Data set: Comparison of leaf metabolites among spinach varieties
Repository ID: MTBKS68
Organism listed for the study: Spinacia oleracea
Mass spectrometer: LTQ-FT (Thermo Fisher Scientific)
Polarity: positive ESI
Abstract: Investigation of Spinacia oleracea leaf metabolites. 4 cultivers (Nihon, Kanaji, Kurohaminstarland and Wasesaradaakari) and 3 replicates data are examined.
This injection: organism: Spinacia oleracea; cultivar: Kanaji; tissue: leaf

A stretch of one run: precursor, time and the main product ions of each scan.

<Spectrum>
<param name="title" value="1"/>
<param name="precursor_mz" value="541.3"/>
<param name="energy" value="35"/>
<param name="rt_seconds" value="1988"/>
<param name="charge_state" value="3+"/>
<peakList>
<ion mz="491.4" intensity="12"/>
<ion mz="497.8" intensity="5"/>
<ion mz="509.6" intensity="5"/>
<ion mz="525.6" intensity="5"/>
<ion mz="680.0" intensity="4"/>
<ion mz="736.5" intensity="100"/>
</peakList>
</Spectrum>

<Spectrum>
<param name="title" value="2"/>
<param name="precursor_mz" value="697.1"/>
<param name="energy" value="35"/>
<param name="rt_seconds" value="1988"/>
<peakList>
<ion mz="260.1" intensity="7"/>
<ion mz="330.2" intensity="15"/>
<ion mz="345.1" intensity="100"/>
<ion mz="353.1" intensity="11"/>
<ion mz="516.3" intensity="5"/>
</peakList>
</Spectrum>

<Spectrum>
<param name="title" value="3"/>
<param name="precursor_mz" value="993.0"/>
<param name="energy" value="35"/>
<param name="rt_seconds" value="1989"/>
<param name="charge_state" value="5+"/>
<peakList>
<ion mz="764.3" intensity="65"/>
<ion mz="821.0" intensity="41"/>
<ion mz="918.0" intensity="41"/>
<ion mz="934.6" intensity="48"/>
<ion mz="1048.1" intensity="45"/>
<ion mz="1064.7" intensity="36"/>
<ion mz="1104.9" intensity="100"/>
<ion mz="1107.3" intensity="89"/>
<ion mz="1273.8" intensity="51"/>
<ion mz="1376.4" intensity="47"/>
</peakList>
</Spectrum>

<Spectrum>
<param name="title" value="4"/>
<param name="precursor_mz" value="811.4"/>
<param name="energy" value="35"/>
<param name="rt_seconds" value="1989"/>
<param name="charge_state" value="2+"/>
<peakList>
<ion mz="666.2" intensity="13"/>
<ion mz="680.2" intensity="55"/>
<ion mz="680.9" intensity="11"/>
<ion mz="722.8" intensity="13"/>
<ion mz="736.7" intensity="100"/>
<ion mz="737.5" intensity="27"/>
<ion mz="788.5" intensity="20"/>
<ion mz="794.0" intensity="7"/>
<ion mz="1164.5" intensity="9"/>
<ion mz="1165.5" intensity="18"/>
</peakList>
</Spectrum>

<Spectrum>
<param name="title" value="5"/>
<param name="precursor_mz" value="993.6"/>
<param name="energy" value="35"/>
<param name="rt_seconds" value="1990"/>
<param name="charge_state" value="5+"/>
<peakList>
<ion mz="764.7" intensity="68"/>
<ion mz="945.1" intensity="58"/>
<ion mz="949.4" intensity="59"/>
<ion mz="1048.9" intensity="77"/>
<ion mz="1065.6" intensity="41"/>
<ion mz="1105.0" intensity="100"/>
<ion mz="1105.8" intensity="74"/>
<ion mz="1107.9" intensity="65"/>
<ion mz="1274.9" intensity="42"/>
<ion mz="1376.9" intensity="54"/>
</peakList>
</Spectrum>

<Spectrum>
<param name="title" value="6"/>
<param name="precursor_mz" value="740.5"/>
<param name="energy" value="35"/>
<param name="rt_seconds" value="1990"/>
<peakList>
<ion mz="599.4" intensity="100"/>
</peakList>
</Spectrum>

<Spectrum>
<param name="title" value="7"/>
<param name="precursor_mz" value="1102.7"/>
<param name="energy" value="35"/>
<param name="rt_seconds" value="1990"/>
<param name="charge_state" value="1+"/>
<peakList>
<ion mz="485.2" intensity="15"/>
<ion mz="486.3" intensity="13"/>
<ion mz="647.4" intensity="16"/>
<ion mz="648.3" intensity="35"/>
<ion mz="665.2" intensity="56"/>
<ion mz="666.3" intensity="100"/>
<ion mz="892.6" intensity="13"/>
<ion mz="893.3" intensity="11"/>
<ion mz="1044.5" intensity="20"/>
<ion mz="1084.7" intensity="41"/>
</peakList>
</Spectrum>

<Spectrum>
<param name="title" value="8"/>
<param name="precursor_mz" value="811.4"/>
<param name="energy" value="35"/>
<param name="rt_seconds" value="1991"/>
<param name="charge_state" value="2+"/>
<peakList>
<ion mz="666.2" intensity="17"/>
<ion mz="680.2" intensity="62"/>
<ion mz="680.9" intensity="12"/>
<ion mz="723.0" intensity="20"/>
<ion mz="736.7" intensity="100"/>
<ion mz="737.4" intensity="46"/>
<ion mz="788.4" intensity="26"/>
<ion mz="793.4" intensity="11"/>
<ion mz="1065.7" intensity="9"/>
<ion mz="1165.5" intensity="20"/>
</peakList>
</Spectrum>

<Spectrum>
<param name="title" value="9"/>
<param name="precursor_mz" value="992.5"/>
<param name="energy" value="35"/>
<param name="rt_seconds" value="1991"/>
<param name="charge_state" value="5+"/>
<peakList>
<ion mz="944.9" intensity="59"/>
<ion mz="955.9" intensity="30"/>
<ion mz="1048.3" intensity="100"/>
<ion mz="1064.8" intensity="67"/>
<ion mz="1104.8" intensity="53"/>
<ion mz="1105.5" intensity="39"/>
<ion mz="1107.2" intensity="44"/>
<ion mz="1273.7" intensity="47"/>
<ion mz="1274.4" intensity="32"/>
<ion mz="1376.3" intensity="66"/>
</peakList>
</Spectrum>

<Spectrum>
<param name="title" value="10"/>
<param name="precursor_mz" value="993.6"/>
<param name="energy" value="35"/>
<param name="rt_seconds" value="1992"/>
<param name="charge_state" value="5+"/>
<peakList>
<ion mz="700.6" intensity="55"/>
<ion mz="764.7" intensity="58"/>
<ion mz="1048.3" intensity="83"/>
<ion mz="1049.1" intensity="61"/>
<ion mz="1065.7" intensity="59"/>
<ion mz="1104.9" intensity="100"/>
<ion mz="1105.6" intensity="80"/>
<ion mz="1107.4" intensity="58"/>
<ion mz="1274.9" intensity="69"/>
<ion mz="1376.9" intensity="52"/>
</peakList>
</Spectrum>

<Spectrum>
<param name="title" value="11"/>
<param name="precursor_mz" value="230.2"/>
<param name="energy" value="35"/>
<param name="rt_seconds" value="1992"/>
<peakList>
<ion mz="212.3" intensity="100"/>
</peakList>
</Spectrum>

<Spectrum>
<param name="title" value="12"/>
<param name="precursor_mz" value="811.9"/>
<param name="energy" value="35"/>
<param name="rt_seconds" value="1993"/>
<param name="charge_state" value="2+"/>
<peakList>
<ion mz="665.9" intensity="8"/>
<ion mz="680.6" intensity="68"/>
<ion mz="681.5" intensity="14"/>
<ion mz="723.3" intensity="12"/>
<ion mz="736.7" intensity="38"/>
<ion mz="737.5" intensity="100"/>
<ion mz="788.8" intensity="15"/>
<ion mz="794.2" intensity="8"/>
<ion mz="1165.6" intensity="9"/>
<ion mz="1166.5" intensity="15"/>
</peakList>
</Spectrum>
